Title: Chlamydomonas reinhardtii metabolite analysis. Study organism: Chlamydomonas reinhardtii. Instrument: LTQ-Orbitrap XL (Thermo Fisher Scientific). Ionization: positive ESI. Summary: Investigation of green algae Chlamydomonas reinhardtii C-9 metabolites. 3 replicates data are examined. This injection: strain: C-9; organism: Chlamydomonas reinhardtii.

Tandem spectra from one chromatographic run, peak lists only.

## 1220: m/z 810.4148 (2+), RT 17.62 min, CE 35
665.8422 = 220
666.3434 = 180
679.8397 = 726
680.3414 = 520
722.3841 = 177
736.3820 = 999
736.8824 = 714
737.3846 = 254
1164.5911 = 323
1165.5952 = 200

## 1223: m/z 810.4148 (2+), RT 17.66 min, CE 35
665.8423 = 224
666.3438 = 180
679.8399 = 708
680.3418 = 530
680.8423 = 187
736.3823 = 999
736.8827 = 687
737.3845 = 248
1164.5914 = 328
1165.5959 = 210

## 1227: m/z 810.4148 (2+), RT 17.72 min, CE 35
665.8423 = 245
666.3435 = 207
679.8399 = 753
680.3416 = 580
680.8421 = 190
736.3821 = 999
736.8826 = 711
737.3848 = 267
1164.5914 = 357
1165.5958 = 230

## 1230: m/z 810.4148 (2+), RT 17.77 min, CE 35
665.8424 = 257
666.3436 = 207
679.8401 = 764
680.3417 = 576
680.8422 = 206
736.3823 = 999
736.8828 = 705
737.3849 = 267
1164.5914 = 376
1165.5958 = 238

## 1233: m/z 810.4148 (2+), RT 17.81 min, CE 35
665.8423 = 288
666.3437 = 229
679.8401 = 790
680.3417 = 600
736.3823 = 999
736.8828 = 744
737.3847 = 288
1164.5917 = 387
1165.5956 = 253
1221.6132 = 209

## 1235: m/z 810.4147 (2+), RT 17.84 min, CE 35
665.8421 = 256
666.3434 = 213
679.8398 = 731
680.3416 = 566
680.8423 = 211
736.3821 = 999
736.8826 = 683
737.3845 = 260
1164.5914 = 349
1165.5956 = 231

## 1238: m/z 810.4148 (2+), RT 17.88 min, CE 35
665.8424 = 295
666.3438 = 229
679.8400 = 799
680.3418 = 600
680.8419 = 228
736.3823 = 999
736.8828 = 744
737.3845 = 321
1164.5916 = 409
1165.5958 = 262

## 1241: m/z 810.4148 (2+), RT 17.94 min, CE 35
665.8423 = 250
666.3436 = 204
679.8398 = 775
680.3415 = 576
680.8420 = 198
736.3821 = 999
736.8826 = 722
737.3846 = 264
1164.5914 = 362
1165.5958 = 237

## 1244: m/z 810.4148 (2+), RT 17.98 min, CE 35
665.8423 = 237
666.3436 = 186
679.8400 = 719
680.3416 = 539
680.8421 = 195
736.3822 = 999
736.8827 = 670
737.3848 = 241
1164.5916 = 333
1165.5953 = 220

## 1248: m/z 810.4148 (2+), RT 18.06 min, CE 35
665.8424 = 262
666.3434 = 212
679.8397 = 773
680.3416 = 582
680.8419 = 208
736.3821 = 999
736.8824 = 731
737.3846 = 259
1164.5914 = 366
1165.5951 = 242

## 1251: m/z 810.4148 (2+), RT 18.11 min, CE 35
665.8422 = 274
666.3436 = 225
679.8400 = 770
680.3416 = 606
680.8419 = 228
736.3821 = 999
736.8826 = 748
737.3846 = 285
1164.5913 = 389
1165.5957 = 247

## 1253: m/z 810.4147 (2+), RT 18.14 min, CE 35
665.8423 = 298
666.3436 = 213
679.8400 = 805
680.3417 = 602
680.8422 = 228
736.3821 = 999
736.8826 = 739
737.3846 = 290
1164.5916 = 405
1165.5959 = 253

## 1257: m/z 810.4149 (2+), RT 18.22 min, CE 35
665.8423 = 296
666.3435 = 243
679.8401 = 829
680.3417 = 629
736.3823 = 999
736.8828 = 763
737.3847 = 310
1164.5917 = 416
1165.5959 = 267
1221.6133 = 236

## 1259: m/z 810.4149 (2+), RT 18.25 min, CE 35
665.8426 = 249
666.3438 = 200
679.8401 = 743
680.3418 = 571
680.8424 = 200
736.3824 = 999
736.8829 = 689
737.3849 = 260
1164.5918 = 356
1165.5958 = 232

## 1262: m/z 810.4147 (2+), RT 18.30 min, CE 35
665.8425 = 231
666.3439 = 196
679.8400 = 740
680.3417 = 549
680.8421 = 206
736.3823 = 999
736.8828 = 683
737.3847 = 232
1164.5914 = 346
1165.5953 = 215

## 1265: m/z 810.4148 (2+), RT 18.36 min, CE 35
665.8428 = 230
666.3441 = 190
679.8405 = 705
680.3420 = 559
680.8425 = 210
736.3826 = 999
736.8831 = 677
737.3853 = 261
1164.5919 = 351
1165.5968 = 210

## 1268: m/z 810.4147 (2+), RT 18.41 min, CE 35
665.8436 = 344
666.3448 = 259
679.8412 = 892
680.3429 = 662
736.3835 = 999
736.8841 = 797
737.3859 = 355
1164.5938 = 472
1165.5978 = 302
1221.6157 = 272

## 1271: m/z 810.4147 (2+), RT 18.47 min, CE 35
665.8434 = 266
666.3447 = 216
679.8412 = 787
680.3429 = 576
680.8433 = 209
736.3835 = 999
736.8840 = 695
737.3859 = 272
1164.5936 = 373
1165.5979 = 238

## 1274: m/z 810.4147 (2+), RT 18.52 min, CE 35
665.8437 = 306
666.3449 = 240
679.8414 = 793
680.3431 = 609
680.8436 = 230
736.3837 = 999
736.8841 = 747
737.3861 = 314
1164.5938 = 411
1165.5983 = 259

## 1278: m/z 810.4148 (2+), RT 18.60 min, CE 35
665.8432 = 315
666.3445 = 238
679.8408 = 835
680.3425 = 659
680.8428 = 229
736.3832 = 999
736.8837 = 755
737.3855 = 311
1164.5929 = 427
1165.5973 = 280

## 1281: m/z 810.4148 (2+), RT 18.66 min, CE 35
665.8426 = 232
666.3438 = 195
679.8403 = 744
680.3419 = 560
680.8424 = 206
736.3825 = 999
736.8829 = 726
737.3852 = 257
1164.5918 = 341
1165.5959 = 214

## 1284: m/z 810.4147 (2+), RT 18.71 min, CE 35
665.8426 = 282
666.3439 = 209
679.8402 = 763
680.3419 = 593
680.8427 = 229
736.3824 = 999
736.8829 = 710
737.3848 = 277
1164.5918 = 367
1165.5962 = 247

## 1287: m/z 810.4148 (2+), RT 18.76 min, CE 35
665.8424 = 231
666.3436 = 192
679.8399 = 732
680.3418 = 536
680.8422 = 200
736.3821 = 999
736.8826 = 710
737.3847 = 241
1164.5911 = 341
1165.5955 = 217

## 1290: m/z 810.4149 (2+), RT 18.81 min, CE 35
665.8425 = 234
666.3438 = 210
679.8400 = 728
680.3418 = 579
680.8422 = 204
736.3823 = 999
736.8828 = 692
737.3848 = 256
1164.5918 = 347
1165.5961 = 231

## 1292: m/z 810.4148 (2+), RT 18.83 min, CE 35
665.8425 = 253
666.3436 = 200
679.8401 = 746
680.3419 = 552
680.8423 = 205
736.3824 = 999
736.8829 = 690
737.3849 = 271
1164.5920 = 361
1165.5963 = 218

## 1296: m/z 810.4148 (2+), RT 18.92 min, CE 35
665.8424 = 246
666.3437 = 200
679.8400 = 760
680.3416 = 555
680.8419 = 209
736.3823 = 999
736.8827 = 696
737.3846 = 247
1164.5914 = 361
1165.5961 = 220

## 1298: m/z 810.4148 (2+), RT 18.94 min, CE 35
665.8425 = 256
666.3437 = 205
679.8402 = 759
680.3419 = 578
680.8423 = 208
736.3825 = 999
736.8830 = 710
737.3848 = 264
1164.5920 = 375
1165.5962 = 232

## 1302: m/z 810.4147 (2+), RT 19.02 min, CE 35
665.8430 = 279
666.3442 = 221
679.8405 = 763
680.3421 = 596
680.8427 = 222
736.3828 = 999
736.8832 = 725
737.3855 = 280
1164.5925 = 390
1165.5964 = 256

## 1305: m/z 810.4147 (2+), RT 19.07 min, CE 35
665.8425 = 226
666.3441 = 188
679.8405 = 706
680.3420 = 545
680.8427 = 198
736.3827 = 999
736.8833 = 670
737.3854 = 238
1164.5922 = 338
1165.5966 = 216

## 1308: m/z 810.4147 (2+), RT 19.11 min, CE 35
665.8428 = 265
666.3439 = 214
679.8405 = 776
680.3420 = 597
680.8426 = 208
736.3827 = 999
736.8831 = 710
737.3852 = 279
1164.5919 = 371
1165.5963 = 235

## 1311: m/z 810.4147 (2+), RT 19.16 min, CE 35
665.8425 = 234
666.3438 = 184
679.8401 = 697
680.3417 = 554
680.8423 = 193
736.3824 = 999
736.8828 = 667
737.3848 = 235
1164.5918 = 338
1165.5958 = 213

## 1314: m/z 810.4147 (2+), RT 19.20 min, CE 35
665.8422 = 228
666.3435 = 177
679.8400 = 718
680.3414 = 545
680.8423 = 189
736.3822 = 999
736.8826 = 688
737.3846 = 243
1164.5914 = 333
1165.5957 = 207

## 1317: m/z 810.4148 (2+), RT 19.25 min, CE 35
665.8422 = 235
666.3434 = 187
679.8399 = 699
680.3417 = 523
680.8421 = 188
736.3822 = 999
736.8825 = 657
737.3848 = 236
1164.5913 = 329
1165.5958 = 217

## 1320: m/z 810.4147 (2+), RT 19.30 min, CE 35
665.8425 = 326
666.3438 = 252
679.8401 = 861
680.3417 = 691
736.3823 = 999
736.8827 = 781
737.3846 = 333
1164.5916 = 450
1165.5961 = 295
1221.6134 = 262

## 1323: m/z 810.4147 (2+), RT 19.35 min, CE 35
665.8424 = 259
666.3436 = 214
679.8399 = 780
680.3416 = 588
680.8422 = 209
736.3821 = 999
736.8826 = 705
737.3846 = 278
1164.5913 = 370
1165.5962 = 225

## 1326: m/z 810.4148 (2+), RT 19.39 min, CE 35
665.8424 = 275
666.3436 = 214
679.8399 = 783
680.3416 = 580
680.8422 = 213
736.3822 = 999
736.8827 = 702
737.3846 = 260
1164.5913 = 375
1165.5955 = 241

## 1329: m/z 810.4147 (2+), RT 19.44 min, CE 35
665.8423 = 237
666.3434 = 174
679.8398 = 689
680.3416 = 531
680.8421 = 190
736.3821 = 999
736.8825 = 673
737.3845 = 250
1164.5912 = 337
1165.5955 = 221

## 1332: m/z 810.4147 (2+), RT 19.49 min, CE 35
665.8422 = 227
666.3433 = 176
679.8400 = 698
680.3416 = 525
680.8423 = 183
736.3821 = 999
736.8826 = 695
737.3848 = 254
1164.5918 = 319
1165.5955 = 202

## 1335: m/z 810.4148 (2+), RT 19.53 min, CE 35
665.8419 = 234
666.3434 = 191
679.8398 = 717
680.3414 = 566
680.8420 = 204
736.3820 = 999
736.8824 = 698
737.3845 = 256
1164.5912 = 350
1165.5952 = 215

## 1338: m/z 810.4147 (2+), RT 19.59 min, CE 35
665.8420 = 231
679.8398 = 717
680.3415 = 537
680.8421 = 193
722.3843 = 183
736.3820 = 999
736.8825 = 697
737.3846 = 247
1164.5913 = 338
1165.5955 = 215

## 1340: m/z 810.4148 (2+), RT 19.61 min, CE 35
665.8424 = 301
666.3435 = 217
679.8400 = 788
680.3416 = 590
680.8422 = 218
736.3822 = 999
736.8826 = 729
737.3846 = 286
1164.5916 = 392
1165.5959 = 259

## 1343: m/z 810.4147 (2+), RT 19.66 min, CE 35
665.8423 = 222
666.3433 = 183
679.8399 = 684
680.3417 = 524
680.8423 = 194
736.3821 = 999
736.8827 = 700
737.3846 = 231
1164.5914 = 341
1165.5961 = 213

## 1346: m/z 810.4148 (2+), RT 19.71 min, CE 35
665.8422 = 252
666.3436 = 206
679.8398 = 785
680.3415 = 583
680.8422 = 217
736.3821 = 999
736.8825 = 705
737.3845 = 269
1164.5913 = 357
1165.5953 = 237

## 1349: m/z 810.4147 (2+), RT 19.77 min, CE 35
665.8423 = 266
666.3435 = 209
679.8400 = 765
680.3417 = 596
680.8422 = 214
736.3823 = 999
736.8828 = 698
737.3848 = 284
1164.5917 = 385
1165.5958 = 252

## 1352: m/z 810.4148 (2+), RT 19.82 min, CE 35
665.8423 = 228
666.3437 = 201
679.8400 = 692
680.3416 = 550
680.8425 = 186
736.3821 = 999
736.8826 = 661
737.3847 = 241
1164.5918 = 345
1165.5955 = 205

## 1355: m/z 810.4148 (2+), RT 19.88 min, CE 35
665.8420 = 236
666.3433 = 177
679.8398 = 707
680.3416 = 531
680.8419 = 188
736.3821 = 999
736.8825 = 708
737.3845 = 256
1164.5913 = 333
1165.5958 = 206

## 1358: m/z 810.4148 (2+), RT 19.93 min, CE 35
665.8425 = 221
666.3435 = 192
679.8400 = 727
680.3417 = 565
680.8423 = 198
736.3822 = 999
736.8826 = 688
737.3846 = 251
1164.5914 = 332
1165.5956 = 211

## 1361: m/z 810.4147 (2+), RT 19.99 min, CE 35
665.8423 = 294
666.3437 = 235
679.8401 = 823
680.3417 = 623
680.8422 = 226
736.3823 = 999
736.8827 = 754
737.3847 = 295
1164.5917 = 417
1165.5956 = 260

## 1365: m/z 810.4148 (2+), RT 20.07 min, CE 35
665.8423 = 225
666.3434 = 202
679.8398 = 724
680.3416 = 544
680.8421 = 205
736.3821 = 999
736.8826 = 680
737.3846 = 249
1164.5914 = 344
1165.5955 = 220

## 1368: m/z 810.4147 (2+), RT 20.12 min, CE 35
665.8422 = 224
666.3435 = 185
679.8398 = 679
680.3415 = 520
680.8422 = 197
736.3820 = 999
736.8824 = 693
737.3847 = 244
1164.5907 = 334
1165.5952 = 194

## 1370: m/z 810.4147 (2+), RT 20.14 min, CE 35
665.8423 = 214
666.3434 = 180
679.8399 = 712
680.3415 = 509
680.8420 = 194
736.3821 = 999
736.8826 = 711
737.3848 = 244
1164.5913 = 340
1165.5961 = 196

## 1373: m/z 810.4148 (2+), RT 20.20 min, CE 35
665.8423 = 275
666.3436 = 223
679.8399 = 791
680.3416 = 584
680.8420 = 212
736.3821 = 999
736.8826 = 724
737.3846 = 293
1164.5913 = 384
1165.5956 = 247

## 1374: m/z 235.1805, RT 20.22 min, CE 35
86.0964 = 999

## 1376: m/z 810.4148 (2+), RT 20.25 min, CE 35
665.8425 = 311
666.3437 = 233
679.8401 = 827
680.3417 = 630
680.8420 = 234
736.3823 = 999
736.8828 = 765
737.3847 = 324
1164.5916 = 427
1165.5959 = 267

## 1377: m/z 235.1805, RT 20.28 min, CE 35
86.0964 = 999

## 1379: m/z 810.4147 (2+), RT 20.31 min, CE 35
665.8422 = 225
679.8398 = 730
680.3417 = 534
680.8421 = 192
722.3843 = 171
736.3821 = 999
736.8826 = 704
737.3848 = 261
1164.5911 = 329
1165.5958 = 206

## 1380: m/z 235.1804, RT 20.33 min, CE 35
86.0964 = 999

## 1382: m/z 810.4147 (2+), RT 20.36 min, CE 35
665.8423 = 245
666.3434 = 199
679.8400 = 739
680.3417 = 559
680.8421 = 206
736.3823 = 999
736.8828 = 709
737.3846 = 251
1164.5914 = 360
1165.5961 = 226

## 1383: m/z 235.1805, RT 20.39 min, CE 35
86.0964 = 999

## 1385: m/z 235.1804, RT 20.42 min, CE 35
86.0964 = 999
